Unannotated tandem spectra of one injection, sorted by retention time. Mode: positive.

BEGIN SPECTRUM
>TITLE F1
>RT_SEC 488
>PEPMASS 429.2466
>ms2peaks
59.063 ... 12
88.113 ... 27
102.130 ... 15
163.109 ... 13
165.091 ... 100
166.097 ... 8
177.094 ... 4
191.106 ... 6
205.124 ... 3
309.050 ... 14
383.318 ... 4
383.335 ... 24
END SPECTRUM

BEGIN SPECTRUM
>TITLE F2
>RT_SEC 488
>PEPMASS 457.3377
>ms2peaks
88.114 ... 2
162.947 ... 7
222.018 ... 3
264.271 ... 6
397.294 ... 4
418.322 ... 19
427.329 ... 100
427.826 ... 11
END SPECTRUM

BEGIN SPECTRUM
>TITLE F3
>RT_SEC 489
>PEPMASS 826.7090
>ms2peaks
184.073 ... 28
654.615 ... 10
778.608 ... 24
779.599 ... 2
815.698 ... 100
816.701 ... 14
END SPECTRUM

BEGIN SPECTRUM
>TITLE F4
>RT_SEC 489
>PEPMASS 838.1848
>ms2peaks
654.614 ... 64
655.618 ... 53
778.607 ... 96
779.613 ... 100
838.181 ... 38
END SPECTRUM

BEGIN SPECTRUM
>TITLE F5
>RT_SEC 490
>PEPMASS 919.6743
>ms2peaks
654.614 ... 5
778.609 ... 11
837.680 ... 65
838.679 ... 2
860.585 ... 2
919.678 ... 100
END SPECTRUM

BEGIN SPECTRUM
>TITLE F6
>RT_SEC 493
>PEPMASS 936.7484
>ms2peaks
184.075 ... 6
588.349 ... 3
792.613 ... 7
837.679 ... 6
838.685 ... 8
850.664 ... 3
851.678 ... 72
854.596 ... 2
873.605 ... 5
874.680 ... 5
876.674 ... 7
878.642 ... 4
878.700 ... 100
900.695 ... 3
END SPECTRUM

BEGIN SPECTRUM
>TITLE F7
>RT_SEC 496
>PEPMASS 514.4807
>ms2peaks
88.114 ... 42
100.116 ... 2
413.264 ... 57
497.457 ... 10
514.478 ... 100
END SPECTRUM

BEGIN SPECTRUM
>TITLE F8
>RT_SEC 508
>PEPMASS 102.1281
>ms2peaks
53.006 ... 1
57.076 ... 1
58.068 ... 5
60.048 ... 47
60.084 ... 42
74.099 ... 4
102.129 ... 100
END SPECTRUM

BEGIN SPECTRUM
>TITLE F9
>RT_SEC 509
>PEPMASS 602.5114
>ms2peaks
88.113 ... 41
170.120 ... 1
171.110 ... 1
171.123 ... 1
172.120 ... 1
537.260 ... 2
584.765 ... 4
585.555 ... 1
602.519 ... 100
END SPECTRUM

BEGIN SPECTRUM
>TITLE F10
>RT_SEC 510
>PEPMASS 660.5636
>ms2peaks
88.113 ... 1
165.092 ... 1
270.174 ... 1
429.373 ... 11
445.368 ... 5
453.290 ... 2
454.301 ... 1
642.615 ... 3
643.488 ... 1
660.569 ... 100
END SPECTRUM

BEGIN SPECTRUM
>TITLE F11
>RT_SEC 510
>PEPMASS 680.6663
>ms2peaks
59.063 ... 8
263.238 ... 2
369.356 ... 3
379.285 ... 9
381.297 ... 4
383.315 ... 7
407.314 ... 6
495.265 ... 11
551.332 ... 15
603.530 ... 7
607.387 ... 18
663.455 ... 54
663.554 ... 2
680.663 ... 100
END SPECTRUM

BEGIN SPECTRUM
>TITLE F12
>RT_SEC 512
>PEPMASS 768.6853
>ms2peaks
88.113 ... 15
184.071 ... 2
282.279 ... 7
389.304 ... 3
495.381 ... 1
523.441 ... 2
579.515 ... 1
579.538 ... 6
627.534 ... 6
686.592 ... 2
708.578 ... 1
750.573 ... 1
751.563 ... 1
768.686 ... 100
END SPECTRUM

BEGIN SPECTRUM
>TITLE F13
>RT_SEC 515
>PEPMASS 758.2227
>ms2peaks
147.065 ... 1
184.073 ... 19
207.033 ... 1
221.084 ... 3
281.051 ... 12
326.962 ... 1
341.017 ... 6
355.070 ... 5
400.985 ... 1
415.038 ... 4
429.087 ... 6
503.111 ... 11
673.627 ... 2
758.220 ... 100
END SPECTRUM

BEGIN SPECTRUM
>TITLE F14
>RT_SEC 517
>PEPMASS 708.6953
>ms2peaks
59.062 ... 8
88.113 ... 9
102.129 ... 2
317.206 ... 2
385.346 ... 4
386.357 ... 6
387.345 ... 5
593.509 ... 5
593.581 ... 4
667.335 ... 8
673.557 ... 4
691.459 ... 2
691.490 ... 4
708.697 ... 100
END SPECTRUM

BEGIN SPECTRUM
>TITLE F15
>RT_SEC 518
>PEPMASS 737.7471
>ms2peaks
59.064 ... 3
88.114 ... 6
102.129 ... 24
179.001 ... 2
432.283 ... 3
579.537 ... 7
618.622 ... 7
620.629 ... 6
632.637 ... 2
636.628 ... 4
638.637 ... 2
702.571 ... 13
720.583 ... 3
737.747 ... 100
END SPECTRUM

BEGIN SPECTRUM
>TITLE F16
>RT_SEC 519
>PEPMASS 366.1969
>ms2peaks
88.113 ... 48
201.048 ... 10
223.110 ... 4
265.127 ... 2
279.093 ... 100
324.201 ... 4
349.288 ... 3
366.200 ... 31
END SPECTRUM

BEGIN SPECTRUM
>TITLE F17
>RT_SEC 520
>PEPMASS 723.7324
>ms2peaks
88.114 ... 30
250.255 ... 1
264.269 ... 2
282.279 ... 1
369.352 ... 3
370.355 ... 4
600.607 ... 1
618.616 ... 18
624.625 ... 1
636.627 ... 7
706.505 ... 1
723.732 ... 100
END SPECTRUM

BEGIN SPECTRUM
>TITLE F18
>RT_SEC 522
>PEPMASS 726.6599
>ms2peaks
88.113 ... 24
308.297 ... 6
310.314 ... 4
336.127 ... 2
357.206 ... 5
358.203 ... 5
370.356 ... 2
551.507 ... 2
625.637 ... 5
666.890 ... 6
685.400 ... 4
685.430 ... 3
685.460 ... 2
726.653 ... 100
END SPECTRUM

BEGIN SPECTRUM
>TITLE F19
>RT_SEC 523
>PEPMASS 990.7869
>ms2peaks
102.128 ... 1
282.279 ... 23
310.311 ... 5
403.249 ... 2
404.247 ... 1
583.503 ... 2
611.535 ... 10
708.507 ... 1
709.497 ... 1
722.513 ... 3
909.501 ... 1
909.541 ... 1
925.536 ... 1
990.778 ... 100
END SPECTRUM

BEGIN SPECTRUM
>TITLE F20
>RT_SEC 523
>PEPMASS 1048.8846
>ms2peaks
413.267 ... 16
658.607 ... 100
935.554 ... 6
END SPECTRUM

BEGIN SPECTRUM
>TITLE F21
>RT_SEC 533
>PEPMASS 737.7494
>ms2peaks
88.113 ... 56
264.268 ... 7
614.622 ... 3
632.633 ... 39
650.644 ... 16
702.579 ... 1
735.392 ... 1
737.747 ... 100
END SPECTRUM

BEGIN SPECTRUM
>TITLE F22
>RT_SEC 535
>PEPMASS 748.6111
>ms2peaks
88.115 ... 1
102.130 ... 2
184.075 ... 2
369.343 ... 2
432.347 ... 20
649.469 ... 2
670.558 ... 1
670.600 ... 1
688.595 ... 2
688.682 ... 1
707.358 ... 1
731.529 ... 1
731.628 ... 2
748.612 ... 100
END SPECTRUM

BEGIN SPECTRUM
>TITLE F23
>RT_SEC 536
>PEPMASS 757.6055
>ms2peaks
184.072 ... 5
656.652 ... 2
672.623 ... 100
695.620 ... 7
740.506 ... 3
757.603 ... 78
END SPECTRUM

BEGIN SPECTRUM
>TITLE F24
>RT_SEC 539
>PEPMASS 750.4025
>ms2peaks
88.113 ... 3
310.310 ... 2
709.379 ... 100
750.405 ... 16
END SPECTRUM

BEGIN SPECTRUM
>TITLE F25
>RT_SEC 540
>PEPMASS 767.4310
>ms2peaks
88.113 ... 3
102.128 ... 1
310.306 ... 2
685.558 ... 1
693.338 ... 1
709.380 ... 24
750.534 ... 2
767.432 ... 100
END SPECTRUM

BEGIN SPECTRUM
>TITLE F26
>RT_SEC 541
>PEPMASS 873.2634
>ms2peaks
59.063 ... 4
184.074 ... 2
599.503 ... 1
786.601 ... 16
813.432 ... 2
813.460 ... 1
813.535 ... 2
813.641 ... 2
815.686 ... 1
855.756 ... 1
856.655 ... 1
856.713 ... 1
856.747 ... 2
873.269 ... 100
END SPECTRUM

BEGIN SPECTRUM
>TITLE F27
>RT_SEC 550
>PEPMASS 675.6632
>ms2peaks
360.353 ... 48
640.628 ... 100
658.638 ... 5
675.665 ... 17
END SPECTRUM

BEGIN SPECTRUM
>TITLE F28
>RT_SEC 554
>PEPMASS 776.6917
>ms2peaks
88.113 ... 10
102.091 ... 3
118.088 ... 5
360.352 ... 9
591.352 ... 3
640.627 ... 100
658.632 ... 5
675.664 ... 27
716.472 ... 3
716.535 ... 6
741.757 ... 3
759.701 ... 4
759.735 ... 11
776.684 ... 77
END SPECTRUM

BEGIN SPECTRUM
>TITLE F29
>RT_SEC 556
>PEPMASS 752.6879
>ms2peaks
88.113 ... 21
752.693 ... 100
END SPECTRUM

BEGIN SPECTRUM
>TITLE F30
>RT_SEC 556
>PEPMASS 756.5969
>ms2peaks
184.078 ... 1
337.242 ... 13
355.255 ... 1
365.137 ... 1
366.139 ... 1
397.293 ... 3
416.315 ... 1
636.529 ... 1
696.587 ... 29
754.169 ... 1
756.607 ... 100
END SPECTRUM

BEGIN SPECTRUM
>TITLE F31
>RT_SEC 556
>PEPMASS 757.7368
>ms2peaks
100.114 ... 17
184.072 ... 1
221.088 ... 1
337.241 ... 4
338.244 ... 4
361.290 ... 1
503.108 ... 1
696.587 ... 2
697.593 ... 13
740.541 ... 1
755.154 ... 1
757.740 ... 100
END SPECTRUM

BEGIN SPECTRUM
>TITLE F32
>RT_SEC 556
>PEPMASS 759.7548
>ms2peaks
100.114 ... 6
101.115 ... 2
102.091 ... 7
102.128 ... 32
184.074 ... 28
185.077 ... 3
337.243 ... 9
337.256 ... 2
640.632 ... 9
696.573 ... 7
696.610 ... 2
699.589 ... 4
741.733 ... 4
759.756 ... 100
END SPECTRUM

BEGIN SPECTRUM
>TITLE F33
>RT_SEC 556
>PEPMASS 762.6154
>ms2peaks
184.072 ... 3
343.259 ... 3
463.376 ... 23
465.395 ... 30
467.410 ... 5
491.411 ... 4
517.425 ... 7
545.454 ... 6
547.470 ... 3
573.487 ... 4
601.521 ... 26
680.619 ... 100
702.606 ... 6
745.638 ... 5
END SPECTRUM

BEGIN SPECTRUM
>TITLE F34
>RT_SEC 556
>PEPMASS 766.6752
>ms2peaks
88.113 ... 12
102.129 ... 7
107.966 ... 1
581.554 ... 2
660.661 ... 1
661.669 ... 2
665.654 ... 2
679.685 ... 2
681.624 ... 46
749.598 ... 1
749.632 ... 2
766.670 ... 100
END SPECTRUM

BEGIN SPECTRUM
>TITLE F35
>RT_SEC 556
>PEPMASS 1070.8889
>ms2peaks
413.267 ... 64
663.464 ... 2
679.633 ... 2
680.622 ... 61
759.539 ... 1
761.551 ... 3
1070.891 ... 100
END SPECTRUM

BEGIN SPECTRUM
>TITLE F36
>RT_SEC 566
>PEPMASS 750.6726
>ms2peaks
88.114 ... 19
479.400 ... 1
493.430 ... 1
507.444 ... 1
522.526 ... 1
533.461 ... 1
549.489 ... 1
709.373 ... 1
715.583 ... 1
715.647 ... 1
732.720 ... 1
748.281 ... 1
750.674 ... 100
END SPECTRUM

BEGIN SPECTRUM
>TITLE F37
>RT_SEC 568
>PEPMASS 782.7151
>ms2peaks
88.113 ... 18
184.073 ... 27
477.336 ... 2
551.505 ... 5
599.499 ... 3
681.628 ... 3
723.493 ... 4
729.619 ... 2
735.597 ... 2
747.628 ... 16
765.611 ... 1
765.643 ... 3
782.723 ... 100
END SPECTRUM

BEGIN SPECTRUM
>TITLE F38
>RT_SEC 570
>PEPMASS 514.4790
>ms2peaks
88.113 ... 68
116.145 ... 3
392.861 ... 2
413.265 ... 25
413.292 ... 3
454.857 ... 4
497.377 ... 2
514.483 ... 100
END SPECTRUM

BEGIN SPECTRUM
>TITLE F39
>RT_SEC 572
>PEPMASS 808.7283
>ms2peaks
88.113 ... 11
184.073 ... 19
253.019 ... 6
505.304 ... 11
521.459 ... 8
577.518 ... 22
625.520 ... 10
721.497 ... 6
749.505 ... 14
757.585 ... 25
773.614 ... 42
775.584 ... 5
791.637 ... 8
808.736 ... 100
END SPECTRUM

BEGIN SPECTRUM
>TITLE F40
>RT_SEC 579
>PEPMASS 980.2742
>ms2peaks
221.083 ... 3
281.050 ... 6
291.232 ... 3
295.104 ... 1
341.018 ... 3
355.071 ... 6
369.124 ... 1
415.030 ... 1
429.090 ... 9
503.109 ... 7
655.491 ... 4
900.629 ... 1
963.725 ... 39
980.277 ... 100
END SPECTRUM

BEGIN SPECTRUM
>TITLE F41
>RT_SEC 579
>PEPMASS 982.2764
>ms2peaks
221.086 ... 1
281.052 ... 3
355.070 ... 3
357.069 ... 2
429.090 ... 3
430.093 ... 2
431.090 ... 3
503.108 ... 2
504.108 ... 2
505.103 ... 3
897.689 ... 10
964.736 ... 5
965.737 ... 9
982.277 ... 100
END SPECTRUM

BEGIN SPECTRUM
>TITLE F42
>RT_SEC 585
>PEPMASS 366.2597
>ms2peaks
88.113 ... 70
102.129 ... 2
201.046 ... 11
223.104 ... 4
279.094 ... 100
279.184 ... 3
324.190 ... 2
331.247 ... 4
349.294 ... 4
366.262 ... 17
END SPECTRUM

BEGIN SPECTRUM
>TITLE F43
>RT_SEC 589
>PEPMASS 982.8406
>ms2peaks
88.113 ... 3
897.698 ... 7
899.718 ... 4
900.707 ... 100
924.719 ... 2
965.734 ... 14
982.830 ... 65
END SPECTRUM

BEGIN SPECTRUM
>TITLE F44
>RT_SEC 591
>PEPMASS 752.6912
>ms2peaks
88.113 ... 19
89.117 ... 2
361.278 ... 2
362.229 ... 2
665.570 ... 4
681.730 ... 1
717.598 ... 4
717.666 ... 4
735.486 ... 4
752.695 ... 100
END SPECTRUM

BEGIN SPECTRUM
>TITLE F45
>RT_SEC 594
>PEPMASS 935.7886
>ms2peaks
59.063 ... 4
834.723 ... 1
850.698 ... 33
853.715 ... 1
899.653 ... 1
900.740 ... 1
918.756 ... 1
918.788 ... 1
932.772 ... 1
935.775 ... 100
END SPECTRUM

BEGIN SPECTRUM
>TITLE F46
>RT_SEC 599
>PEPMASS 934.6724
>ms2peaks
612.514 ... 2
637.520 ... 3
749.435 ... 3
827.657 ... 2
849.697 ... 13
857.708 ... 3
876.712 ... 44
899.749 ... 2
916.808 ... 2
916.841 ... 3
917.753 ... 4
926.713 ... 5
926.753 ... 4
934.671 ... 100
END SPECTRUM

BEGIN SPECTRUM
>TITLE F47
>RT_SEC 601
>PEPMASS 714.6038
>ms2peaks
147.117 ... 3
161.129 ... 2
175.147 ... 3
273.257 ... 3
367.335 ... 13
369.350 ... 100
385.345 ... 12
714.604 ... 59
END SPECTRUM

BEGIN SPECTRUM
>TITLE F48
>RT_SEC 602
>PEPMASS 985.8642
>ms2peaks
88.114 ... 3
325.213 ... 6
637.485 ... 6
639.494 ... 12
641.519 ... 3
900.706 ... 4
901.734 ... 4
902.712 ... 4
902.743 ... 3
903.734 ... 100
925.700 ... 3
925.731 ... 6
927.734 ... 6
941.717 ... 23
END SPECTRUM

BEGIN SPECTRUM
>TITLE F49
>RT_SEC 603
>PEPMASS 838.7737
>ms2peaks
88.113 ... 14
551.511 ... 7
551.532 ... 3
559.471 ... 4
565.476 ... 3
576.493 ... 4
607.554 ... 2
761.496 ... 12
761.520 ... 8
773.501 ... 2
773.541 ... 10
791.556 ... 17
803.707 ... 2
838.780 ... 100
END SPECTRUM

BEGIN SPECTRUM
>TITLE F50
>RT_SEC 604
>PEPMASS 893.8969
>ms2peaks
88.113 ... 26
323.099 ... 17
575.382 ... 14
576.380 ... 17
577.515 ... 11
604.529 ... 13
606.549 ... 14
816.656 ... 13
828.664 ... 100
846.671 ... 23
858.711 ... 97
876.722 ... 28
893.887 ... 12
893.903 ... 13
END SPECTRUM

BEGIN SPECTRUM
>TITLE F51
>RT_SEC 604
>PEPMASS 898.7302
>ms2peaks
261.221 ... 4
262.225 ... 3
339.285 ... 4
597.488 ... 13
598.493 ... 42
599.499 ... 64
600.507 ... 75
601.511 ... 94
602.524 ... 53
603.527 ... 58
863.739 ... 11
880.747 ... 3
881.751 ... 100
895.905 ... 4
END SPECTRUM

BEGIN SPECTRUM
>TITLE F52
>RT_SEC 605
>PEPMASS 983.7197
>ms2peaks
102.130 ... 3
825.693 ... 14
901.723 ... 100
925.727 ... 36
END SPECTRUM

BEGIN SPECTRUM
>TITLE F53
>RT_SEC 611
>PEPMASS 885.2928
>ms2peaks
563.502 ... 9
564.508 ... 10
579.821 ... 5
580.833 ... 33
581.836 ... 19
586.593 ... 4
612.883 ... 16
613.892 ... 10
866.818 ... 8
866.850 ... 6
867.839 ... 22
868.744 ... 8
877.727 ... 15
885.287 ... 100
END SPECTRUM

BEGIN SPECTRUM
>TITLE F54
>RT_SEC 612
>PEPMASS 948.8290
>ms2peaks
313.253 ... 12
337.274 ... 6
339.290 ... 7
575.503 ... 11
599.502 ... 16
601.519 ... 100
623.504 ... 12
625.520 ... 18
627.534 ... 54
649.519 ... 81
651.535 ... 91
653.554 ... 10
675.532 ... 14
931.777 ... 97
END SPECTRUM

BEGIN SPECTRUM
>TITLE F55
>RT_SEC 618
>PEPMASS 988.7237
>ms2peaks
903.743 ... 82
906.759 ... 3
929.709 ... 4
930.764 ... 11
988.719 ... 100
END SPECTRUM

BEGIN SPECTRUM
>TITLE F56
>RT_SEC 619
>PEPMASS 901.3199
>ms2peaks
577.519 ... 26
578.523 ... 74
579.524 ... 100
580.528 ... 32
596.858 ... 15
600.508 ... 19
601.514 ... 29
602.519 ... 20
603.527 ... 16
626.521 ... 16
627.527 ... 27
883.763 ... 21
884.773 ... 25
901.318 ... 38
END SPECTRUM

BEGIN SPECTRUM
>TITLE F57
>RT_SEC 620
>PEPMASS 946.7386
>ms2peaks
88.113 ... 100
89.116 ... 20
116.143 ... 16
880.741 ... 4
946.735 ... 99
END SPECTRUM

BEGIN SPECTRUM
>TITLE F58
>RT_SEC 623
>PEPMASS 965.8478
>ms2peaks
59.065 ... 5
601.520 ... 3
864.759 ... 4
864.792 ... 2
880.744 ... 100
883.736 ... 3
905.763 ... 6
907.757 ... 4
END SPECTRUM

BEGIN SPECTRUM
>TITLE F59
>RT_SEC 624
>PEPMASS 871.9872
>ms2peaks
264.271 ... 36
550.477 ... 52
572.590 ... 53
573.489 ... 100
574.485 ... 53
574.510 ... 67
575.511 ... 20
598.481 ... 41
599.516 ... 27
601.530 ... 55
784.607 ... 31
854.812 ... 81
END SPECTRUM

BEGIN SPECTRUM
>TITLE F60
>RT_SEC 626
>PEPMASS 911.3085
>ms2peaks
605.840 ... 1
606.846 ... 14
607.854 ... 18
608.859 ... 17
609.867 ... 13
610.874 ... 10
611.880 ... 7
612.888 ... 4
613.894 ... 1
905.759 ... 2
911.310 ... 100
END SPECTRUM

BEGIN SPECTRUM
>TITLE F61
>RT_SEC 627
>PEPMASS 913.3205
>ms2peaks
264.269 ... 1
591.536 ... 4
592.538 ... 3
607.854 ... 2
608.861 ... 20
609.869 ... 24
610.873 ... 20
611.879 ... 13
612.886 ... 8
613.892 ... 3
894.860 ... 6
895.865 ... 4
896.780 ... 2
913.323 ... 100
END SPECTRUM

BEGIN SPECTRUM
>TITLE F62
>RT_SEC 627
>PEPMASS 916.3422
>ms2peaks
610.872 ... 4
611.880 ... 41
612.887 ... 38
613.892 ... 14
614.896 ... 2
916.340 ... 100
END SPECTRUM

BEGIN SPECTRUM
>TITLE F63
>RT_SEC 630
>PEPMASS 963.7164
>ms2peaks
102.128 ... 4
291.234 ... 4
618.547 ... 3
655.496 ... 8
881.755 ... 100
895.760 ... 5
903.350 ... 4
905.754 ... 27
928.767 ... 6
928.807 ... 5
945.869 ... 5
945.893 ... 4
945.917 ... 3
946.802 ... 10
END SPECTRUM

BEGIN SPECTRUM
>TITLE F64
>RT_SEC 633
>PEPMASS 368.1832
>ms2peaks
59.053 ... 13
88.114 ... 99
88.123 ... 21
101.059 ... 23
102.089 ... 17
102.132 ... 46
127.089 ... 58
131.161 ... 7
268.133 ... 19
280.094 ... 19
281.100 ... 10
281.211 ... 100
END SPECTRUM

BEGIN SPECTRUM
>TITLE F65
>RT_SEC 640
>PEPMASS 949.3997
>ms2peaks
102.128 ... 3
591.531 ... 1
611.880 ... 1
612.881 ... 14
613.892 ... 8
613.929 ... 1
614.899 ... 1
643.933 ... 2
644.940 ... 34
645.947 ... 16
646.932 ... 1
889.597 ... 1
949.403 ... 100
END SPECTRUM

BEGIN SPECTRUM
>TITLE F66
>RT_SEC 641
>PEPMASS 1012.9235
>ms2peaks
88.115 ... 1
102.128 ... 19
369.345 ... 1
935.666 ... 1
952.723 ... 1
977.680 ... 1
1012.927 ... 100
END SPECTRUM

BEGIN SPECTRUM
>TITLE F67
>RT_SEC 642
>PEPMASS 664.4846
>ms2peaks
147.115 ... 3
161.135 ... 3
243.207 ... 3
255.212 ... 3
369.352 ... 100
495.268 ... 3
496.272 ... 4
552.344 ... 3
563.413 ... 7
576.423 ... 3
577.415 ... 5
608.391 ... 6
629.537 ... 21
647.549 ... 7
END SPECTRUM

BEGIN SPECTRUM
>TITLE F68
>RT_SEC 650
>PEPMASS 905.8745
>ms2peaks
263.236 ... 3
575.503 ... 27
576.507 ... 46
577.516 ... 4
578.521 ... 7
603.534 ... 53
604.539 ... 98
605.551 ... 51
606.554 ... 100
607.565 ... 33
608.569 ... 63
631.564 ... 24
632.569 ... 56
888.809 ... 8
END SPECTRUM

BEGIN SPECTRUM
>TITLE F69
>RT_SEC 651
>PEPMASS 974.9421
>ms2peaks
88.075 ... 3
88.113 ... 72
580.524 ... 4
603.534 ... 4
871.775 ... 3
872.785 ... 30
873.781 ... 100
889.724 ... 3
914.755 ... 5
971.816 ... 4
END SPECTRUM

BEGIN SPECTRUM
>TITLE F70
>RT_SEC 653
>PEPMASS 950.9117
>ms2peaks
102.129 ... 27
950.911 ... 100
END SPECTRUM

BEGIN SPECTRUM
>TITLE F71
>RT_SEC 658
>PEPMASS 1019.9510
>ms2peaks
243.207 ... 1
369.351 ... 38
651.592 ... 1
731.667 ... 1
737.694 ... 3
937.819 ... 14
1019.947 ... 100
END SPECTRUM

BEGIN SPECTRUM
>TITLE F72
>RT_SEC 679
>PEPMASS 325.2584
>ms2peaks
84.083 ... 7
88.113 ... 100
102.130 ... 5
127.087 ... 5
196.105 ... 6
208.172 ... 4
222.983 ... 5
223.108 ... 5
224.105 ... 5
224.181 ... 6
238.159 ... 22
242.190 ... 9
264.987 ... 14
325.261 ... 93
END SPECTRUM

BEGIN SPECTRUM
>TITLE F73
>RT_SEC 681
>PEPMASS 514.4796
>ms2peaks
88.113 ... 77
102.126 ... 2
116.145 ... 2
212.942 ... 3
413.265 ... 34
427.314 ... 2
436.877 ... 4
456.266 ... 2
476.810 ... 2
479.293 ... 2
497.369 ... 2
497.409 ... 2
497.456 ... 2
514.485 ... 100
END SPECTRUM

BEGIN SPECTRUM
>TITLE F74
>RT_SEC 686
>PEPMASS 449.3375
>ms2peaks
59.062 ... 53
88.113 ... 1
102.129 ... 5
362.214 ... 1
366.207 ... 1
389.207 ... 1
414.353 ... 1
449.341 ... 100
END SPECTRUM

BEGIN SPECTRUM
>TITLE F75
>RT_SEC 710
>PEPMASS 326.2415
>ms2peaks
88.113 ... 100
89.116 ... 5
102.130 ... 6
107.968 ... 4
196.144 ... 3
223.976 ... 3
224.982 ... 3
225.163 ... 3
239.147 ... 9
265.956 ... 4
265.990 ... 11
266.991 ... 9
284.188 ... 4
309.227 ... 12
END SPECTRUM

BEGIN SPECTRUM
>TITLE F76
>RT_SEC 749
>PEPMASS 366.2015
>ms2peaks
88.113 ... 77
201.047 ... 11
223.107 ... 3
279.093 ... 100
279.180 ... 2
331.253 ... 5
366.199 ... 34
END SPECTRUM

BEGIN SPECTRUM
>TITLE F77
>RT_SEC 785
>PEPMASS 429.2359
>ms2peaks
59.063 ... 1
88.113 ... 7
89.117 ... 2
102.128 ... 6
103.132 ... 2
165.091 ... 4
342.217 ... 1
368.958 ... 1
368.984 ... 1
371.159 ... 1
383.331 ... 4
429.241 ... 100
END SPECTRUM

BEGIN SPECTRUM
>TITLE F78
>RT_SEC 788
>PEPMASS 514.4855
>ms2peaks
88.113 ... 72
102.127 ... 2
116.145 ... 3
240.954 ... 3
413.268 ... 46
479.363 ... 2
514.483 ... 100
END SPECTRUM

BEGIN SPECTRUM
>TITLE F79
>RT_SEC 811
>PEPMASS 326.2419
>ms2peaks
88.113 ... 100
89.118 ... 6
102.128 ... 4
183.102 ... 3
239.149 ... 10
241.189 ... 3
243.187 ... 3
265.954 ... 5
265.991 ... 11
266.994 ... 3
291.194 ... 3
309.186 ... 3
309.230 ... 13
326.246 ... 76
END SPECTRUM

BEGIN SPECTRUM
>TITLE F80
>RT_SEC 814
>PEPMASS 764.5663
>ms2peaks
88.114 ... 1
102.129 ... 10
413.270 ... 1
579.534 ... 13
617.177 ... 2
667.290 ... 1
764.573 ... 100
END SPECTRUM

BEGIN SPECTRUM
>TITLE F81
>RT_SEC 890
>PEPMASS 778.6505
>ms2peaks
193.016 ... 3
221.048 ... 18
237.042 ... 3
461.293 ... 6
473.330 ... 31
489.325 ... 3
491.344 ... 3
713.576 ... 3
725.608 ... 10
731.589 ... 2
743.623 ... 97
760.653 ... 4
761.632 ... 12
778.659 ... 100
END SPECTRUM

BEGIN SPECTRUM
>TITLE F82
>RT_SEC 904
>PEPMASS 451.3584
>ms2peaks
59.063 ... 30
60.067 ... 4
60.084 ... 9
84.083 ... 3
88.114 ... 15
102.128 ... 100
350.210 ... 3
350.343 ... 10
352.360 ... 4
364.223 ... 6
364.248 ... 4
368.185 ... 8
391.212 ... 8
392.292 ... 4
END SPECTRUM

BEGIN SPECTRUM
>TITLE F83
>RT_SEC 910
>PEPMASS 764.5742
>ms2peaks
88.114 ... 1
102.128 ... 10
413.264 ... 2
579.534 ... 11
617.183 ... 1
764.575 ... 100
END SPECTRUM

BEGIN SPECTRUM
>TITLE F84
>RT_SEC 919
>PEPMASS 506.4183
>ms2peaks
88.113 ... 19
102.129 ... 5
116.144 ... 100
506.421 ... 46
END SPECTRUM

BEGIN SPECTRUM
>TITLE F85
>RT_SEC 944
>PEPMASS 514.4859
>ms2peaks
88.113 ... 85
102.128 ... 3
116.145 ... 2
289.966 ... 2
413.267 ... 60
429.231 ... 2
514.484 ... 100
END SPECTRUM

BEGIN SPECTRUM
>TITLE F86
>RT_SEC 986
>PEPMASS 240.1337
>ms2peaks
84.082 ... 4
85.041 ... 24
88.113 ... 4
127.087 ... 54
149.022 ... 5
153.102 ... 5
164.077 ... 2
177.056 ... 2
180.978 ... 16
198.089 ... 7
198.125 ... 5
198.161 ... 3
223.115 ... 4
240.135 ... 100
END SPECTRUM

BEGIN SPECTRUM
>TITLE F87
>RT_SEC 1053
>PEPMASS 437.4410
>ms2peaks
88.113 ... 100
102.128 ... 4
149.024 ... 4
256.965 ... 3
350.217 ... 5
350.343 ... 14
377.195 ... 4
377.244 ... 12
392.289 ... 6
420.318 ... 4
437.446 ... 73
END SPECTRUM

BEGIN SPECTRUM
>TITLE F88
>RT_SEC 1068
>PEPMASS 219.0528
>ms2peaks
54.988 ... 5
98.976 ... 100
158.996 ... 19
159.032 ... 37
203.143 ... 5
219.054 ... 6
END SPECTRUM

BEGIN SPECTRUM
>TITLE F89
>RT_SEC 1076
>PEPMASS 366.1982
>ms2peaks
88.114 ... 40
201.046 ... 7
223.110 ... 7
279.094 ... 100
282.184 ... 3
283.172 ... 2
366.201 ... 41
END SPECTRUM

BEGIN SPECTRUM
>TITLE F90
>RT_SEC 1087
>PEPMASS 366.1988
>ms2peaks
84.082 ... 3
88.113 ... 36
201.046 ... 10
223.107 ... 7
265.132 ... 3
279.093 ... 100
282.180 ... 6
324.211 ... 2
366.200 ... 43
END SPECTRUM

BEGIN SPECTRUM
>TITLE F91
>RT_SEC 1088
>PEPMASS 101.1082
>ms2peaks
55.057 ... 5
56.060 ... 10
59.063 ... 43
60.047 ... 4
60.086 ... 1
83.000 ... 1
83.086 ... 1
84.090 ... 10
101.109 ... 100
END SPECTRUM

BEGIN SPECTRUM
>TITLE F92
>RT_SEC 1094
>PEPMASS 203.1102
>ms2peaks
82.999 ... 100
101.010 ... 72
101.950 ... 5
102.093 ... 9
102.129 ... 6
143.018 ... 18
143.035 ... 8
143.056 ... 90
161.066 ... 5
161.097 ... 5
161.970 ... 8
173.107 ... 11
186.116 ... 10
203.114 ... 35
END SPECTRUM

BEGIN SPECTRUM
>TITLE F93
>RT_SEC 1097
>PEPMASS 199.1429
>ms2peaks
57.937 ... 7
97.991 ... 6
98.962 ... 18
98.976 ... 58
113.987 ... 6
115.051 ... 6
116.949 ... 13
138.967 ... 6
140.002 ... 13
157.097 ... 28
157.974 ... 61
158.012 ... 32
180.977 ... 9
199.144 ... 100
END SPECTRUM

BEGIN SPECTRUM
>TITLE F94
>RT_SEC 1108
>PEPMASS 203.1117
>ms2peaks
82.999 ... 100
101.009 ... 74
101.951 ... 8
102.092 ... 8
102.969 ... 7
143.018 ... 20
143.055 ... 86
161.064 ... 6
161.098 ... 8
161.967 ... 6
173.107 ... 14
185.082 ... 7
188.131 ... 8
203.113 ... 39
END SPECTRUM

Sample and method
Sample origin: Homo sapiens
Method: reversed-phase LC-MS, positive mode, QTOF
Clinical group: healthy control
Material: plasma
Treatment: peak exercise
Data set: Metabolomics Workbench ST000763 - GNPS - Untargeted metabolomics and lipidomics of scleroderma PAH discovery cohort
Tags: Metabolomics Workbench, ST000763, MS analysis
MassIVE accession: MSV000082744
